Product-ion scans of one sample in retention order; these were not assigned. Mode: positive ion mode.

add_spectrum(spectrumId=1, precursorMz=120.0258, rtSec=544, x=[97.0091,100.9567,107.0133,111.0212,115.9768,116.9723], int=[100,58,88,92,44,69])

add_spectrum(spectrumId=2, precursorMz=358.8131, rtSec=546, x=[83.0227,110.0597,153.9197,162.9063,163.0853,184.8900,190.2041,190.9012,210.9094,235.0677,242.8452,243.8500,253.9040,313.2009,334.8256,351.8609,357.0032,357.2135], int=[59,41,42,34,59,41,16,100,41,50,29,26,52,48,59,21,43,49])

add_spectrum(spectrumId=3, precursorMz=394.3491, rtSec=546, x=[90.9791,121.0340,150.0232,158.9621,184.8873,226.9587,322.2638,323.2543,324.2487,338.1075,339.0952,355.8210,377.3118,379.3147,392.3171,394.3512], int=[30,48,27,40,34,36,29,38,32,15,15,46,34,46,30,100])

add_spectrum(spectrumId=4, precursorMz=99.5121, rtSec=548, x=[80.9382], int=[100])

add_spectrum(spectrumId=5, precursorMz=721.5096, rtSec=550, x=[164.9168,177.1179,197.1114,284.8111,291.2076,295.7164,311.2124,315.9330,324.8105,325.1582,325.2191,346.8332,363.1666,383.1393,384.1498,439.2121,441.2892,445.2959,491.0489,493.8546,497.3996,503.7198,510.3043,522.8922,532.6747,545.3714,551.3674,555.2954,591.3042,629.6059,639.3452,685.4277,702.7144,708.1052,719.5413,721.5058], int=[32,32,33,37,40,46,42,44,36,55,53,45,32,60,40,43,76,32,31,51,33,40,33,42,36,40,36,47,35,43,37,100,35,45,44,72])

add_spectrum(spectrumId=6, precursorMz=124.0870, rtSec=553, x=[123.0922,123.9644,124.0365,124.0873], int=[7,16,8,100])

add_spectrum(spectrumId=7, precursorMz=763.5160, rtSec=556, x=[100.0888,101.0708,157.1028,157.1203,179.9284,190.8929,264.2000,283.2614,303.0086,314.7085,343.7860,370.8217,371.1242,380.2484,426.8080,430.9166,455.3322,479.8369,495.2700,502.7393,517.2803,526.7275,526.8051,543.7068,544.6575,545.3350,551.3354,579.8224,595.4793,595.6249,596.9598,608.7523,632.9332,759.9376,761.5284,763.5092], int=[32,100,24,20,28,30,26,41,22,24,23,20,30,37,46,30,23,28,41,22,22,28,24,25,23,21,20,22,21,21,23,30,22,30,21,38])

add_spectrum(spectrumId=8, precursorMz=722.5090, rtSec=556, x=[80.9455,104.0136,140.0696,184.8858,185.8942,190.9026,195.1517,224.8637,257.9557,283.2034,283.2670,317.2068,327.0833,346.8263,352.7228,353.2271,354.8017,380.2445,384.1425,384.7368,386.0932,439.1887,439.3137,455.2941,548.7245,584.1867,607.3920,651.7459,656.6628,663.4547,685.2504,685.4371,686.4307,703.4111,719.4952,720.1760], int=[8,14,11,10,10,8,12,13,10,8,9,8,11,9,15,11,8,10,8,15,8,8,8,11,9,9,10,8,11,10,8,100,9,10,9,15])

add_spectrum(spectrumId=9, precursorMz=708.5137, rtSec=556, x=[141.0736,185.8861,198.9244,204.2220,243.9494,279.0802,303.1401,319.1713,351.3316,358.7632,364.1679,374.8099,383.1341,384.1581,388.7853,405.7629,416.9513,423.7333,432.9617,439.2029,447.3081,496.2819,551.3315,588.0080,607.3806,608.3917,623.4316,661.4601,663.4538,664.4852,693.6752,705.6273,705.7171,705.8227,706.6223,708.5123], int=[45,38,45,47,39,34,30,41,46,41,38,36,46,42,40,37,38,32,41,88,38,31,46,34,34,82,34,33,51,38,32,32,41,32,36,100])

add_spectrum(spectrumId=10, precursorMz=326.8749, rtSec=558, x=[90.9765,91.0833,108.9922,126.9705,158.9647,176.9697,184.8571,186.2300,190.9007,192.8752,215.8922,233.9104,243.8774,245.8808,247.0512,256.8643,261.8910,263.8860,279.9038,281.8995,325.2690], int=[78,15,42,24,100,18,30,40,30,30,11,38,24,34,37,28,24,26,38,18,24])

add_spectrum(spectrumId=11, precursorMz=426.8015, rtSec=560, x=[90.9753,117.0906,184.8900,216.9250,235.0951,252.8717,253.8787,266.9699,295.0882,305.7207,312.8281,313.0778,361.0336,393.2706,401.0594,401.7405,409.3267,425.2160,425.2824], int=[47,9,40,40,41,36,39,20,61,5,100,19,25,34,5,37,48,29,53])

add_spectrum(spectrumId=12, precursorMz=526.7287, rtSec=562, x=[80.9455,104.0075,177.0733,177.1156,184.8940,188.9041,190.9042,191.8968,191.9161,192.9033,193.0966,203.0193,228.9333,242.8887,288.8315,290.8215,314.7580,320.8713,340.7776,342.7634,344.8153,346.7968,347.0226,352.7976,353.7953,354.7158,433.2598,444.7346,446.7198,483.7730,487.3651,506.9784,509.4029], int=[43,30,33,57,75,17,100,30,35,40,22,50,40,57,49,31,39,42,33,70,30,44,27,42,35,14,48,18,32,43,56,32,37])

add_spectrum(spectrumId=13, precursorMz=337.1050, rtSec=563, x=[82.9430,94.9233,157.9461,164.0755,164.9935,166.9194,168.0333,184.8872,185.8968,190.8983,221.1084,226.9462,244.8443,256.2630,319.0468,321.3128,335.1838,337.1060], int=[6,4,11,27,26,42,26,19,41,20,39,20,28,30,30,26,45,100])

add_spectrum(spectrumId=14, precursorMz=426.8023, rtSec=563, x=[80.9455,90.9728,91.9830,95.0841,179.1452,184.8845,184.9034,191.9022,201.8538,258.8952,260.9464,262.8509,284.2614,336.1218,346.7854,356.8115,381.8431,388.7303,424.5151,425.2892], int=[84,80,23,97,59,79,69,64,69,98,80,72,57,67,56,89,57,82,100,67])

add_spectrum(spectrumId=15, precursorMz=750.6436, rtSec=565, x=[132.9900,168.1158,190.9010,227.2027,233.0268,244.8472,251.1523,255.2289,256.2388,283.2653,284.8170,288.1458,307.2065,308.8184,309.2867,311.2862,315.7106,326.8741,352.8100,369.2193,370.7947,393.2073,402.7330,404.7462,412.9300,530.5986,544.7916,561.0021,584.7150,612.9183,616.8224,705.9384,710.4087,745.6414,747.5142,748.0916], int=[38,39,37,40,35,33,40,80,51,100,39,33,44,32,32,36,33,40,33,45,40,39,39,51,34,41,47,47,36,35,35,62,38,53,48,33])

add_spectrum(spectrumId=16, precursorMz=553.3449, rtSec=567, x=[90.9716,115.9683,158.9598,182.8926,184.8926,222.8414,252.8759,284.2685,284.8084,329.9260,342.7885,352.8501,358.7749,368.7807,383.0177,385.8280,386.9651,415.3336,418.8618,441.2203,462.7009,477.3498,490.7109,497.2777,497.3698,498.2897,499.3046,506.6744,507.7220,530.7964,537.0021,537.4266,538.4542,550.6271,551.5414,551.6021], int=[18,15,16,18,29,28,24,20,22,13,17,27,30,18,20,23,12,27,15,12,22,17,19,100,17,56,17,25,12,25,17,20,12,16,15,13])

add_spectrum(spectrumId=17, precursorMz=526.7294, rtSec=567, x=[158.9673,159.1679,169.1952,190.9026,191.9052,192.9034,206.9243,216.9223,219.1120,226.9528,242.8486,252.8790,273.7823,278.2110,284.8209,291.2286,303.1646,303.8330,312.8776,315.9704,343.2595,356.8683,358.8276,392.8099,413.2619,434.2993,441.8595,446.7159,466.7292,468.4530,471.6985,486.0409,491.4598,512.6163,514.6663,524.4265], int=[24,27,24,100,30,19,43,28,36,52,33,27,40,30,39,22,38,33,30,39,16,27,16,21,29,29,24,24,27,27,21,23,25,19,30,28])

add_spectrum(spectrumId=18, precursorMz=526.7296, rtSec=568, x=[120.9860,133.0499,175.0134,184.8821,185.8890,190.9028,191.8997,196.8636,208.9079,218.9208,226.9525,239.1484,245.1496,284.8185,285.8125,288.8406,291.9347,293.9081,298.8741,313.9440,314.8111,320.8597,343.7643,352.8024,354.7946,376.8220,382.3333,384.2170,385.2542,393.9810,410.8770,456.8271,460.7531,461.2482,469.9258,524.4175], int=[47,36,32,38,48,100,41,21,30,29,22,23,30,27,33,47,32,23,29,24,42,42,21,28,31,27,37,27,25,34,27,23,31,36,58,33])

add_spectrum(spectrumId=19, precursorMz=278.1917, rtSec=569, x=[90.9792,105.0724,118.0736,165.0703,167.0865,174.8661,176.0590,178.0747,179.0948,180.0885,190.0781,191.0810,204.0943,205.1066,207.1187,208.8963,216.2347,218.1155,218.9442,233.1325,233.9019,234.1452,242.8454,243.8533,261.2165,261.8916], int=[74,100,66,59,57,56,88,84,57,51,74,82,63,62,66,60,37,56,68,76,50,50,78,51,87,65])

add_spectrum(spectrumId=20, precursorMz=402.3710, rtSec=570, x=[80.9456,82.9467,107.9676,123.0810,133.0842,147.0095,150.0907,171.0751,181.9769,190.0261,190.0562,191.9051,233.9141,236.8420,239.9483,267.1488,322.9901,332.8173,358.8877,361.2189,402.3708], int=[22,16,19,24,22,22,19,25,13,10,7,19,23,25,19,12,15,20,28,16,100])

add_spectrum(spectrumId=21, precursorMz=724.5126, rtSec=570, x=[117.0943,118.0930,184.8901,216.9369,231.1615,233.1698,234.9063,268.8443,270.7054,275.8617,275.9112,283.2665,305.8739,313.2011,350.2266,352.8121,390.2411,391.8018,411.3767,418.7803,420.3195,429.2760,464.8370,467.8034,502.8689,503.3237,516.8603,522.3615,661.4349,686.4404,712.5253,716.5320,721.0683,721.4630,721.5491,721.6443], int=[58,100,64,43,49,50,51,55,52,50,50,58,65,42,41,42,43,61,46,54,59,53,62,51,49,42,47,47,42,67,57,47,52,56,58,47])

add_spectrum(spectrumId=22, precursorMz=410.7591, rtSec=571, x=[140.0696,148.0211,151.0134,240.9037,243.0250,251.0832,260.0160,272.0873,297.2024,346.9559,352.8946,363.1747,364.3121,388.7736], int=[100,64,100,80,71,91,100,66,63,11,82,77,32,55])

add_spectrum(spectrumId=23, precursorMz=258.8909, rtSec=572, x=[90.9770,90.9981,91.9810,92.8737,117.9613,133.9916,155.0118,172.0932,179.0469,190.0205,207.1015,212.0369,213.0136,218.1154,242.1674], int=[100,45,45,28,44,27,31,40,6,35,9,16,40,35,61])

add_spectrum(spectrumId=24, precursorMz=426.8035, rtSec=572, x=[90.9754,106.9721,116.0582,120.9815,146.9420,149.0581,184.8876,218.9206,233.0119,240.8143,247.1080,252.8788,260.8951,270.0875,311.8304,341.3761,346.7893,358.8446,393.2628,402.7573,421.2450,425.2874], int=[67,56,9,32,45,81,64,61,100,80,43,58,42,75,81,45,56,72,64,49,14,99])

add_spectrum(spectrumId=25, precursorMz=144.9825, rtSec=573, x=[80.0181,103.9563,103.9872,121.9660,122.9707,131.9644,132.1158,144.9803], int=[27,25,17,100,18,40,6,70])

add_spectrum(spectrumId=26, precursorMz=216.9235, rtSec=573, x=[80.9473,90.9754,135.9246], int=[100,40,20])

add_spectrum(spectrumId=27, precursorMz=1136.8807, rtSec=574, x=[140.0673,158.9597,226.9464,228.9498,266.8401,309.2787,310.2816,326.8098,332.8426,352.0848,353.2938,390.7793,395.3156,397.6907,418.2108,420.7846,467.3219,468.7196,582.7512,608.6594,620.1306,630.6650,679.6420,700.5830,770.6619,807.5214,828.5471,951.8928,964.9771,1007.5717,1017.0593,1043.6105,1056.4166,1092.5403,1115.8804,1136.8804], int=[29,22,22,22,22,100,28,18,17,31,20,20,28,25,25,20,17,23,19,17,22,19,19,25,20,18,23,18,18,20,39,26,26,17,18,56])

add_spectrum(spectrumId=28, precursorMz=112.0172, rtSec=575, x=[88.0061,97.0072,98.0044,107.0117,109.0195,110.0181], int=[58,52,67,53,29,100])

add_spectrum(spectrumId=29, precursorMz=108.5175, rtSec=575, x=[77.7809], int=[100])

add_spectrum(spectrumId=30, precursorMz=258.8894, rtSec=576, x=[90.9748,91.9811,91.9945,150.0986,193.8873,217.1094,219.1794,237.8893,242.8390,254.9091,257.2632], int=[100,23,16,33,21,31,30,29,27,8,28])

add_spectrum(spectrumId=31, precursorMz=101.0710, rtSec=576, x=[89.0046,101.0713], int=[52,100])

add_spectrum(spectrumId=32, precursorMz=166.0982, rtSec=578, x=[107.0872,124.0864,125.0693,146.9587,149.1745,166.0977], int=[3,44,23,21,13,100])

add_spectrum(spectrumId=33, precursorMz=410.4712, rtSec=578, x=[89.0590,90.9734,120.9880,135.0012,175.0262,190.9202,235.7782,240.8973,243.9398,294.8045,297.8159,324.8143,326.9603,337.1246,340.3077,342.7655,346.7889,353.0586,363.8756,395.2755,405.0101,410.4730], int=[41,37,39,26,19,9,4,29,26,30,14,22,25,15,30,15,25,17,33,32,17,100])

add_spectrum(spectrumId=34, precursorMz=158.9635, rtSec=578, x=[89.9486,90.9754,132.9579], int=[33,100,6])

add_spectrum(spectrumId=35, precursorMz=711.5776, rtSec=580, x=[147.1010,184.8927,216.9162,217.1241,226.9462,227.9626,265.1022,283.2636,284.2649,291.2181,306.8967,308.8780,309.8850,356.0085,376.8254,377.8526,390.2055,404.9504,457.3493,483.3925,492.9720,530.9195,542.9097,554.3782,574.6497,589.4694,616.4574,618.7596,642.4713,642.7333,643.6157,664.9669,692.6650,696.5106,707.6365,711.5723], int=[14,13,15,17,13,18,17,12,12,13,13,14,14,12,14,28,12,13,21,14,24,13,19,25,11,15,14,17,13,12,12,12,13,11,18,100])

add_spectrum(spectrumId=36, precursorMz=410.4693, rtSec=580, x=[80.9491,107.9656,109.1024,137.1394,146.9974,190.9038,211.0509,241.8642,286.9020,299.0524,312.9019,333.8115,369.8423,386.8239,390.7712,390.8969,408.4141,410.4713], int=[17,17,17,12,10,39,15,5,27,20,18,11,17,17,18,4,16,100])

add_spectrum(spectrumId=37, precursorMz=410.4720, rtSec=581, x=[95.0842,107.9654,115.1113,158.9646,162.9063,185.0793,196.1221,218.9176,226.9583,227.0781,227.1710,235.9707,252.1838,274.8817,297.8882,343.1376,358.8009,371.1549,372.2089,388.7932,408.2937,408.3218,410.4689], int=[17,19,27,20,27,21,18,16,30,7,6,18,23,19,14,35,18,27,14,15,32,16,100])

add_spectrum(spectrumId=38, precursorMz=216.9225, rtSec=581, x=[80.9489,90.9771,153.9395,159.0925,201.1287], int=[100,46,32,29,32])

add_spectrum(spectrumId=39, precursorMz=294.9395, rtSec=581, x=[90.9765,90.9905,125.0405,158.9606,165.0268,171.1140,226.9527,227.9507], int=[57,33,29,100,16,36,24,26])

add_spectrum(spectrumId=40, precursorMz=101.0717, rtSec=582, x=[100.0121,101.0700,101.5047], int=[47,100,41])

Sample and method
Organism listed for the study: Homo sapiens
Instrument: maXis
Preparation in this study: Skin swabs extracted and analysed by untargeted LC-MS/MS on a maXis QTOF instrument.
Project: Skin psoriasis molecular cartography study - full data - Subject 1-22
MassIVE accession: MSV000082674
